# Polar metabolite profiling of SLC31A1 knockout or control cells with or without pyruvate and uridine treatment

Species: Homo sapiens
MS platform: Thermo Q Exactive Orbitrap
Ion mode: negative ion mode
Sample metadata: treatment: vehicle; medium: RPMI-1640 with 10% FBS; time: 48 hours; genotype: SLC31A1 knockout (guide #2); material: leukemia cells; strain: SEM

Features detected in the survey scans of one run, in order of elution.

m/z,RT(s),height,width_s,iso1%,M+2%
122.972,1076,2.6e5,13,-,-
812.749,1076,2.6e5,12,-,-
865.731,1076,2.5e5,15,-,-
165.973,1076,2.3e5,16,-,-
228.841,1076,2.3e5,19,-,-
116.962,1076,2.0e5,15,-,-
860.388,1076,2.0e5,12,-,-
220.919,1076,1.9e5,13,-,-
230.947,1076,1.8e5,15,-,-
100.002,1076,1.6e5,19,-,-
122.931,1076,1.5e5,6,-,-
349.390,1076,1.3e5,9,-,-
369.386,1076,1.2e5,7,-,-
694.804,1076,1.1e5,20,-,-
171.139,1076,1.1e5,6,-,-
334.734,1076,9.2e4,13,-,-
526.828,1077,8.3e5,19,12,-
187.955,1077,1.4e6,32,8,-
296.907,1077,7.3e5,28,-,-
362.892,1077,5.2e5,26,-,-
134.973,1077,3.3e5,32,-,-
315.402,1077,2.2e5,19,66,-
878.716,1077,1.7e5,10,-,-
81.991,1077,1.2e5,7,-,-
73.978,1077,1.2e5,9,-,-
70.313,1077,1.1e5,6,-,-
83.726,1077,1.1e5,15,-,-
284.958,1077,8.8e4,12,-,-
626.812,1077,8.0e4,4,-,-
74.962,1077,7.9e4,7,-,-
590.815,1078,1.1e5,13,-,-
190.944,1079,4.9e5,34,-,-
505.848,1079,3.1e5,25,-,-
163.016,1079,2.6e5,13,-,-
294.890,1079,2.5e5,23,-,-
229.025,1079,2.2e5,12,-,-
162.970,1079,2.1e5,18,-,-
489.853,1079,1.7e5,19,-,-
383.889,1079,1.3e5,13,-,-
417.903,1079,1.3e5,25,-,-
101.989,1079,1.2e5,7,-,-
123.004,1079,1.0e5,13,-,-
654.301,1079,1.0e5,7,-,-
228.836,1079,9.7e4,9,-,-
698.277,1079,9.2e4,8,-,-
478.858,1079,9.1e4,15,-,-
271.962,1079,8.0e4,10,-,-
294.763,1079,7.6e4,6,-,-
803.073,1080,2.2e5,7,-,-
789.743,1080,1.4e5,6,-,-
122.024,1080,9.1e4,7,-,-
394.853,1080,8.8e4,7,-,-
294.876,1081,1.5e5,12,-,-
228.922,1082,3.1e5,13,-,-
168.962,1082,2.4e5,29,-,-
162.905,1082,2.2e5,9,-,-
707.774,1082,2.0e5,10,-,-
230.948,1082,1.3e5,9,-,-
122.931,1082,1.2e5,15,-,-
303.903,1082,8.5e4,10,-,-
146.987,1082,8.5e4,6,-,-
188.871,1082,7.8e4,10,-,-
146.025,1082,7.8e4,7,-,-
144.976,1083,1.5e6,18,-,-
162.954,1083,5.4e5,15,-,-
182.989,1083,1.9e5,13,-,-
176.976,1083,9.3e4,6,-,-
119.035,1083,8.0e4,7,-,-
641.782,1083,7.6e4,12,-,-
878.711,1085,2.4e5,6,-,-
122.972,1085,2.0e5,12,-,-
103.028,1085,1.1e5,16,-,-
200.958,1085,9.6e4,24,-,-
154.997,1085,7.7e4,9,-,-
127.004,1086,3.0e5,24,-,-
182.009,1086,1.2e5,15,-,-
193.007,1086,7.6e4,6,-,-
674.772,1087,7.5e4,7,-,-
693.766,1088,3.9e5,9,22,-
726.751,1088,3.8e5,10,-,-
832.716,1088,2.9e5,7,-,-
567.802,1088,2.7e5,11,26,-
852.715,1088,1.9e5,10,-,-
334.876,1088,1.9e5,6,-,-
163.016,1088,1.6e5,9,-,-
122.025,1088,1.4e5,6,-,-
182.005,1088,1.1e5,10,-,-
724.088,1088,9.2e4,6,-,-
123.056,1088,9.2e4,7,-,-
412.886,1088,7.9e4,7,-,-
673.770,1089,4.5e5,7,-,-
162.953,1089,4.1e5,7,-,-
946.671,1089,3.8e5,12,-,-
746.746,1089,3.8e5,10,-,-
799.731,1089,2.9e5,10,-,-
409.357,1089,2.2e5,7,52,-
461.837,1089,2.0e5,9,-,-
905.696,1089,1.8e5,6,-,-
294.921,1089,1.8e5,6,9,-
674.272,1089,1.2e5,4,-,-
